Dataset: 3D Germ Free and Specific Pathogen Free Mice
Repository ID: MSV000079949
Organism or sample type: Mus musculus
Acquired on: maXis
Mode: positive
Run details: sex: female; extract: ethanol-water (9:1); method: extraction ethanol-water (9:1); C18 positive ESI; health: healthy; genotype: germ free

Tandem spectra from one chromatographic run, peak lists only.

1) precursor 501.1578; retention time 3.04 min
501.155:100 472.111:10 354.178:10 341.154:10 333.092:9 332.135:12 317.080:18 307.075:10 289.046:10 283.142:11 279.089:12 241.142:15 209.071:11 205.999:10 155.030:11 138.064:10 127.083:9 123.037:9

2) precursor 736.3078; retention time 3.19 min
649.111:16 488.087:15 467.192:22 409.183:22 369.273:16 367.949:14 356.197:14 352.034:14 351.117:65 350.118:100 333.135:14 308.173:15 231.051:15 229.865:17 192.049:29 191.082:21 174.056:34 106.063:14

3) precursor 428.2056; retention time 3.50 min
356.220:14 320.874:19 299.050:17 283.192:15 281.065:15 255.064:100 254.811:17 240.128:14 214.059:14 191.111:15 190.095:15 186.069:15 184.077:19 182.048:15 149.100:14 119.076:17 118.063:18 98.974:17

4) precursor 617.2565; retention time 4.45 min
617.252:100 530.007:10 440.377:11 432.181:10 340.079:10 287.193:10 284.179:10 275.121:10 251.109:14 209.126:11 208.870:11 196.120:11 169.096:10 162.037:11 151.031:11 141.072:10 93.067:11 85.026:10

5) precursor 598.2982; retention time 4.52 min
598.293:27 596.318:11 595.350:24 355.320:15 320.170:12 308.208:12 293.170:12 261.104:11 210.119:11 189.083:14 184.073:100 183.098:13 161.080:12 131.046:13 129.069:12 124.075:12 108.057:15 86.098:12

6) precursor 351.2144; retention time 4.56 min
351.214:100 349.201:10 333.208:13 292.942:11 265.138:13 215.078:12 202.029:10 193.944:12 182.059:14 164.973:10 161.110:11 161.060:12 160.042:11 146.101:10 123.079:12 119.087:12 118.067:11 114.006:11

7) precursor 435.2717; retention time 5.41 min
435.271:100 393.214:13 346.062:14 336.299:16 325.126:12 285.065:13 273.137:13 273.078:13 263.060:17 252.203:14 243.079:13 225.057:14 212.124:14 210.119:13 202.109:18 173.066:16 121.056:12 107.089:14

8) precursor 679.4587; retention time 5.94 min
679.458:100 676.387:15 549.157:14 500.306:15 477.196:15 415.287:15 389.201:14 365.189:21 357.203:15 313.166:15 279.136:15 229.071:17 227.129:26 181.119:15 153.122:16 121.065:17 93.015:15 45.008:16

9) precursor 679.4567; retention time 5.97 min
679.457:100 535.003:10 487.152:11 476.171:11 424.685:12 395.188:10 387.136:11 314.127:13 307.197:12 307.155:16 236.094:11 228.136:12 207.099:17 185.121:13 164.086:11 133.104:11 113.059:10 106.081:13

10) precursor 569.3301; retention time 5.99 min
569.331:100 567.342:34 567.287:16 409.214:25 382.234:16 381.226:26 237.146:14 227.129:15 193.111:19 180.093:17 171.100:22 165.092:16 159.028:15 149.097:15 127.074:14 125.078:15 110.069:17 72.004:14

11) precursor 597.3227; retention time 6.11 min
597.324:100 595.338:12 473.307:6 437.211:8 411.248:5 410.221:7 409.220:29 397.217:6 387.235:7 285.232:5 227.126:12 225.163:5 183.098:8 171.099:12 125.095:7 99.086:6 83.047:5 66.042:5

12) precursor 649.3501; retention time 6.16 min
465.238:17 438.198:44 437.193:100 423.227:15 381.198:16 363.240:13 335.172:13 325.219:15 285.233:14 247.179:14 230.155:14 229.157:14 227.122:18 203.175:14 169.083:14 127.112:13 119.087:15 81.078:23

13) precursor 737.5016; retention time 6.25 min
737.500:100 683.410:7 641.280:7 613.430:8 563.262:7 546.221:8 515.356:7 513.247:7 438.195:10 437.193:14 437.034:8 421.263:9 349.250:8 321.177:9 263.193:8 245.069:8 132.102:7 97.990:8

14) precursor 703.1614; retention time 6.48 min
411.053:4 410.056:4 409.053:27 408.059:21 407.056:100 393.223:3 391.244:3 391.042:11 390.048:6 389.046:31 297.145:3 284.073:3 253.126:3 219.176:4 215.022:7 179.109:3 157.932:4 149.058:4

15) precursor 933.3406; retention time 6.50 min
684.236:12 657.353:12 640.229:12 637.305:14 637.242:12 622.900:13 620.225:43 619.758:12 619.367:13 619.225:100 616.166:14 483.281:12 407.048:14 379.133:12 353.206:12 337.103:29 301.138:13 277.809:12

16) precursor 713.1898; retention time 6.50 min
711.394:9 562.211:7 418.095:19 417.087:39 403.203:8 401.086:11 400.078:11 399.074:100 391.231:8 339.111:14 338.106:47 337.106:71 285.069:8 269.036:8 264.203:8 249.110:7 239.928:8 149.098:9

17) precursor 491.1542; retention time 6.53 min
475.102:10 371.082:9 340.210:9 337.105:9 335.103:16 334.096:100 332.994:9 305.096:8 249.036:9 244.152:8 217.212:9 185.129:8 165.096:10 149.058:37 129.078:8 127.013:8 105.033:21 80.054:9

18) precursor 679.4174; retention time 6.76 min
679.416:100 677.402:19 665.395:16 642.423:13 479.260:15 469.713:13 469.166:14 451.214:13 379.241:13 378.251:13 371.153:15 343.213:13 333.204:13 213.118:13 191.144:13 159.118:13 109.064:13 107.087:15

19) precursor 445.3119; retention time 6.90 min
445.312:100 402.161:11 401.164:12 399.233:10 343.217:11 314.204:15 295.229:11 292.082:11 229.091:10 220.110:11 188.116:10 175.939:10 164.060:12 143.098:13 139.070:11 131.087:10 130.076:14 119.083:11

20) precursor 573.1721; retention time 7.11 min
573.173:100 571.351:5 476.314:4 451.139:5 381.093:7 233.078:7 227.122:5 210.110:4 206.056:5 161.092:6 147.092:4 144.111:4 133.084:6 128.952:4 123.079:4 113.000:4 97.067:4 89.058:7

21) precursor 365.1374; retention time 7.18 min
365.136:100 341.055:6 317.154:7 267.139:5 243.101:8 230.931:6 218.121:7 178.998:4 168.993:5 164.982:6 163.083:6 154.051:8 137.097:5 111.123:7 106.037:7 105.032:21 98.986:6 93.067:5

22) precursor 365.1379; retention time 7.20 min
365.137:100 243.098:12 239.934:5 236.055:5 197.188:6 197.023:5 181.047:6 179.011:5 178.114:6 167.086:6 163.079:6 161.992:5 151.110:6 143.068:6 107.058:5 106.034:6 105.031:24 77.045:5

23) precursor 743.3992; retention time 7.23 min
505.352:12 485.375:12 484.370:31 483.423:11 483.367:100 457.268:13 430.209:12 429.063:11 397.301:12 397.214:11 389.181:11 365.137:30 273.147:11 211.074:11 174.107:11 147.114:11 132.097:12 109.124:11

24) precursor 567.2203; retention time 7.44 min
567.220:100 480.301:15 445.180:28 375.133:18 348.103:16 347.107:22 320.227:16 304.180:20 301.138:16 233.076:24 193.034:16 179.139:16 156.145:15 150.063:16 148.051:14 109.103:17 95.082:20 86.103:16

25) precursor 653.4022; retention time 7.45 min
653.398:100 373.276:16 326.231:15 325.219:14 306.855:16 295.147:16 245.150:14 243.138:14 233.068:14 231.181:16 219.155:14 181.084:15 177.128:14 175.094:14 167.107:25 149.100:19 125.094:15 121.102:14

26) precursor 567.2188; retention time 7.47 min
567.218:100 565.324:14 445.188:25 407.208:13 379.137:13 375.134:16 347.112:21 311.154:14 254.107:14 233.084:15 211.045:30 199.104:14 193.122:15 178.103:14 169.099:17 137.136:16 111.116:17 100.041:14

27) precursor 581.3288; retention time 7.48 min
581.326:100 578.341:20 437.214:22 408.240:15 393.222:38 371.235:22 357.226:24 302.142:15 301.140:41 242.284:18 227.120:16 221.137:16 211.093:31 210.188:16 196.090:19 147.121:15 127.112:28 107.089:28

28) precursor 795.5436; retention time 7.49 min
795.548:100 793.449:15 791.556:13 474.867:12 435.290:12 407.281:13 407.252:13 406.266:14 403.243:12 399.241:15 396.244:12 377.111:13 347.250:12 339.105:16 241.170:13 229.158:12 206.161:12 123.118:14

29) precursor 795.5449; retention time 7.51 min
795.544:100 639.283:9 622.388:8 612.977:8 522.906:10 518.348:8 516.205:8 514.337:8 481.321:9 421.218:8 363.244:10 307.228:8 303.283:10 280.189:8 275.191:10 229.805:8 158.099:8 153.087:8

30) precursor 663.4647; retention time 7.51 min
663.467:100 661.453:13 661.390:9 644.385:8 568.843:9 467.320:10 463.345:8 403.274:8 315.075:8 291.158:9 272.175:8 215.148:8 184.073:16 183.130:8 148.080:8 135.114:9 118.085:9 89.068:8

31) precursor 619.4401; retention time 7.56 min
619.439:100 617.539:8 564.287:8 551.951:7 537.375:7 531.300:7 518.634:8 473.179:6 461.901:7 369.209:7 366.175:7 338.121:7 325.019:7 267.123:7 255.192:7 211.146:7 179.968:7 147.109:8

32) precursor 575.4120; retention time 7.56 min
575.415:100 573.398:22 561.236:14 475.170:12 421.235:10 390.327:13 385.219:12 375.126:10 279.119:14 271.274:10 262.114:10 261.178:10 231.146:10 222.900:12 213.127:13 135.091:10 93.071:10 82.945:10

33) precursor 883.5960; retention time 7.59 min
883.593:100 881.617:14 881.582:13 879.663:16 879.255:13 878.626:12 790.478:12 557.344:12 542.191:14 536.955:13 401.230:14 319.232:18 262.072:14 251.125:14 227.137:12 225.110:15 195.139:12 97.103:19

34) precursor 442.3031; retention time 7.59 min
417.750:76 399.246:68 385.223:69 349.131:69 327.219:83 292.031:100 276.109:74 259.260:75 247.265:76 233.077:76 184.095:82 166.086:79 161.135:68 124.082:71 121.102:74 119.052:69 91.055:76 80.946:67

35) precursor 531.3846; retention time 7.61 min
531.386:100 529.378:13 504.133:8 385.195:8 337.233:8 335.225:8 322.911:9 317.214:8 315.192:7 287.278:10 227.131:8 182.083:9 149.117:8 136.999:9 133.088:8 128.963:8 123.118:8 111.079:8

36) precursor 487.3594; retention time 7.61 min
487.362:100 485.340:11 485.237:9 415.258:10 399.285:9 371.163:10 337.189:11 315.193:12 273.173:11 254.190:11 249.116:13 193.117:9 189.127:11 161.095:10 144.001:10 133.084:9 113.063:10 97.073:9

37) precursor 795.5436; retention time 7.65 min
795.544:100 774.573:4 423.306:4 388.225:4 336.212:4 310.184:4 266.172:5 257.742:4 256.955:4 227.125:4 203.122:4 173.134:4 171.111:4 133.091:9 116.076:4 113.067:5 89.057:7 86.103:4

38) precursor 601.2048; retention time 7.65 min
601.203:100 480.181:10 479.240:11 479.175:15 429.278:13 381.191:10 381.098:18 304.150:10 299.078:11 264.249:10 242.296:10 234.082:27 233.081:51 211.135:11 209.026:10 178.122:11 177.107:10 175.150:10

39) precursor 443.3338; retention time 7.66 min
443.336:100 441.374:9 441.319:12 422.243:11 385.184:9 375.200:9 369.164:11 348.983:12 265.119:9 245.272:9 209.187:11 207.208:10 172.140:11 150.139:11 133.081:10 131.083:12 121.100:10 119.085:9

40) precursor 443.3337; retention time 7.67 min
443.335:100 441.317:12 385.215:8 385.175:8 361.141:12 339.263:8 287.710:9 251.752:10 247.009:7 208.139:10 199.110:7 190.115:7 183.920:8 177.997:7 177.083:9 163.115:8 156.079:9 135.008:7

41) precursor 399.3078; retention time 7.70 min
399.307:100 337.014:13 322.261:11 297.296:12 296.293:13 295.270:13 263.144:12 259.103:12 252.784:12 221.155:14 215.145:11 188.073:12 187.019:12 177.162:12 169.014:12 121.979:14 109.022:14 105.035:14

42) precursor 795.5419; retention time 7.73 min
795.546:100 793.488:17 760.448:10 757.890:11 499.176:12 455.302:10 383.247:10 351.255:10 335.221:10 251.159:12 216.945:11 201.129:11 193.086:12 182.077:10 164.922:16 155.131:10 151.119:10 135.093:11

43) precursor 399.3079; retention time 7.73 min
399.307:100 390.044:13 357.226:10 354.163:12 343.221:9 337.701:11 331.266:10 297.293:11 283.265:11 279.086:11 237.051:10 199.079:9 178.793:9 169.099:13 154.950:12 148.969:10 132.918:9 128.055:13

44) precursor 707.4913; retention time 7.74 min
707.490:100 668.428:3 660.578:3 609.037:3 575.448:2 439.314:2 336.212:2 327.201:2 326.141:2 297.176:3 289.185:2 274.091:3 259.209:3 251.087:2 245.203:3 189.110:3 177.118:2 133.065:3

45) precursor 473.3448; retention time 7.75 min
473.345:100 447.838:11 418.347:13 362.873:11 345.227:10 325.151:10 262.110:10 236.137:14 220.007:12 215.919:11 193.045:12 191.114:13 178.177:11 176.145:15 163.112:15 161.019:14 121.065:12 114.067:16

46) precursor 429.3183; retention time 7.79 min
429.318:100 399.273:9 339.222:8 333.712:9 327.082:7 325.962:10 324.327:8 311.282:8 311.185:10 263.089:8 242.286:7 208.968:10 185.051:7 184.068:6 150.134:7 135.116:7 135.084:9 107.087:10

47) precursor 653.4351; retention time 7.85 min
653.436:100 651.425:13 626.909:12 494.378:15 351.143:13 297.245:13 291.155:13 254.833:12 250.152:14 245.135:14 241.195:12 221.152:12 209.152:12 184.905:14 177.107:15 170.978:13 167.107:12 135.118:15

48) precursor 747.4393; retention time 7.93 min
747.431:3 468.180:3 462.275:3 448.232:6 447.241:5 446.236:28 445.232:100 390.170:3 389.175:5 371.174:4 325.201:4 295.233:4 213.129:3 177.109:3 155.109:8 131.069:3 99.085:4 89.059:4

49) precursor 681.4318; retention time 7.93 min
681.434:100 679.462:15 679.413:7 678.495:8 475.356:7 445.224:8 437.196:8 417.327:9 385.308:7 381.214:8 376.242:22 326.263:8 326.198:16 325.197:28 227.128:7 209.135:8 189.162:7 155.109:8

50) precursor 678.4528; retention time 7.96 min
623.430:26 533.335:23 517.294:23 435.325:27 433.314:22 406.670:22 377.257:31 376.244:100 355.277:25 335.246:22 325.227:24 325.194:28 265.192:34 245.142:22 205.038:22 184.072:52 175.144:25 107.082:24

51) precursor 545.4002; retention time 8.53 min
545.401:100 536.030:11 513.536:9 488.320:9 468.353:11 468.194:9 384.295:10 376.251:9 320.213:9 307.263:11 271.959:10 271.147:11 269.027:9 251.134:10 233.077:14 229.140:9 201.076:11 107.082:14

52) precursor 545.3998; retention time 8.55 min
545.404:100 508.346:11 507.320:10 482.404:12 441.802:10 430.312:14 359.903:11 351.270:13 244.087:10 207.070:14 182.083:14 179.097:10 175.110:11 175.079:12 166.117:10 164.925:11 117.098:18 115.960:13

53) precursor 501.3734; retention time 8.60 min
501.375:100 460.377:11 359.153:15 355.279:13 353.192:14 335.283:12 329.056:13 299.229:14 276.346:13 265.135:13 256.260:12 221.049:12 179.144:15 170.085:13 167.068:11 142.825:17 141.051:14 116.042:17

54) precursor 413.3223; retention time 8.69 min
413.322:100 411.216:8 393.034:7 333.310:7 279.019:7 273.229:12 261.020:7 228.944:7 223.206:11 173.064:7 172.061:15 161.125:8 155.032:10 143.065:8 135.079:8 130.051:7 102.053:9 79.060:11

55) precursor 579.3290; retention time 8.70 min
577.360:18 522.030:17 333.215:19 277.145:17 275.204:16 266.137:15 262.996:100 244.989:17 237.051:24 234.999:17 229.119:13 216.990:20 180.988:23 177.128:14 161.002:15 119.083:13 117.962:15 107.092:18

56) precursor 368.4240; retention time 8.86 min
368.422:100 366.140:14 362.059:9 325.322:19 324.327:60 324.197:15 303.124:10 262.770:10 236.155:12 226.939:9 205.118:11 184.162:11 173.059:10 168.975:12 149.127:11 135.079:10 119.087:9 85.103:11

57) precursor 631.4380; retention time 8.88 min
631.432:100 629.428:16 583.160:13 563.140:11 511.618:12 379.330:12 357.282:12 350.265:11 313.201:11 309.280:11 309.182:11 294.137:13 239.014:14 227.176:12 166.093:12 150.109:12 137.059:11 87.041:16

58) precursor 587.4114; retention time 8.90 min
587.411:100 585.396:29 530.344:27 528.344:11 470.326:12 422.263:16 421.258:17 280.154:13 262.145:13 240.276:11 234.149:15 216.866:12 207.136:12 192.060:11 178.124:11 161.135:11 125.960:12 69.050:11

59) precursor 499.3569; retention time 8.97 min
499.358:100 497.775:12 496.272:10 442.307:10 385.250:10 363.328:11 336.205:12 335.222:20 303.155:19 284.810:13 237.070:10 217.101:10 206.107:12 191.106:11 165.055:10 124.089:11 96.087:12 95.080:10

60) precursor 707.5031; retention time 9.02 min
707.501:100 705.454:31 705.145:14 704.433:14 703.469:15 619.367:20 546.299:14 424.889:14 346.288:15 345.242:25 241.099:18 227.116:14 206.093:18 192.132:13 140.026:15 134.018:14 123.081:13 123.006:14

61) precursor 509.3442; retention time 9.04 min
509.343:100 507.355:25 507.326:34 330.059:12 313.270:12 270.074:16 238.167:16 237.116:12 233.193:13 220.128:12 215.102:14 212.237:13 211.109:15 193.051:14 177.144:14 150.126:14 141.165:14 89.063:16

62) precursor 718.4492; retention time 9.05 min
718.448:100 716.383:11 714.525:10 661.436:12 606.314:11 547.298:11 533.671:11 421.222:10 405.293:10 288.144:13 258.867:10 235.136:12 207.107:11 197.082:10 175.155:10 151.134:12 125.000:11 124.109:11

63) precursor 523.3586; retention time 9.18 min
523.360:100 521.378:15 521.340:48 441.349:15 335.239:14 313.277:17 282.126:13 269.127:13 264.128:24 236.125:14 211.100:26 209.117:16 190.135:13 163.107:13 128.961:13 123.112:13 118.978:20 111.047:13

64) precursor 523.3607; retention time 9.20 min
523.359:100 521.383:12 521.346:22 507.306:7 466.299:9 419.225:8 394.304:7 366.228:8 325.226:9 324.904:9 313.276:8 264.116:9 220.101:8 211.092:7 209.079:8 177.125:9 132.978:7 121.010:8

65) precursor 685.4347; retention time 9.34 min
685.436:100 496.268:21 445.182:19 349.264:16 347.295:14 338.183:15 323.165:16 292.167:14 279.117:23 233.171:14 228.112:19 203.173:14 186.121:16 179.118:14 142.949:15 133.084:14 115.076:16 87.047:16

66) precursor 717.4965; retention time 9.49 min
597.810:27 577.538:37 556.400:24 505.339:38 393.337:25 311.157:26 302.200:46 264.184:24 233.171:30 227.116:26 186.125:79 175.136:47 125.058:28 118.104:27 117.090:100 108.086:27 81.030:24 64.908:26

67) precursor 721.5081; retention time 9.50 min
719.577:23 719.451:31 718.450:100 685.439:40 664.452:20 659.443:28 658.432:21 552.353:21 551.312:22 486.288:19 409.313:19 289.168:22 237.106:25 234.150:21 231.075:19 177.118:29 157.128:20 119.102:20

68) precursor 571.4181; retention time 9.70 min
571.418:100 569.313:9 469.364:14 456.352:10 372.171:10 284.295:23 283.272:14 279.182:9 277.180:9 262.131:11 253.107:11 237.140:14 225.110:10 215.887:10 198.964:10 177.104:9 167.076:11 133.086:11

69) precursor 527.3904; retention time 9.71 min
527.388:100 525.293:9 507.333:10 429.290:9 398.182:10 393.042:10 385.324:9 334.949:10 243.048:11 231.209:9 225.110:9 185.888:10 184.886:9 165.055:9 159.015:12 147.032:9 137.153:12 133.097:9

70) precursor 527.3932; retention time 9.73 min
527.394:100 473.292:11 382.326:10 369.343:10 362.230:13 352.061:12 336.949:10 284.807:9 239.156:10 237.260:11 235.006:10 218.121:12 210.085:11 209.112:13 191.076:12 150.010:11 109.058:11 83.052:13

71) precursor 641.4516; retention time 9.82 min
641.449:55 639.453:16 638.458:17 479.319:18 478.316:19 477.318:100 474.352:15 389.240:18 388.429:15 388.245:20 387.230:16 370.237:17 335.198:20 317.187:17 283.085:15 280.154:45 227.124:30 86.096:15

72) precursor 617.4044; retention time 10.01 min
617.404:100 615.582:17 615.478:13 615.417:18 614.500:14 573.438:14 429.278:12 400.741:13 338.849:14 324.009:15 274.219:12 265.183:15 264.181:16 235.164:14 215.170:16 206.136:22 190.911:12 162.909:13

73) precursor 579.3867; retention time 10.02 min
579.385:100 577.369:20 563.457:11 563.353:14 541.308:13 409.193:13 380.249:15 371.202:13 321.167:13 317.140:11 266.986:13 258.880:13 244.091:15 242.286:16 206.142:13 203.130:12 197.917:11 109.101:11

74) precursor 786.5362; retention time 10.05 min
786.535:57 784.587:14 487.326:14 302.698:14 302.201:13 291.221:21 235.168:14 234.177:14 233.172:14 215.145:24 200.121:23 186.080:14 184.074:100 175.133:20 126.054:13 125.084:14 124.086:61 117.090:20
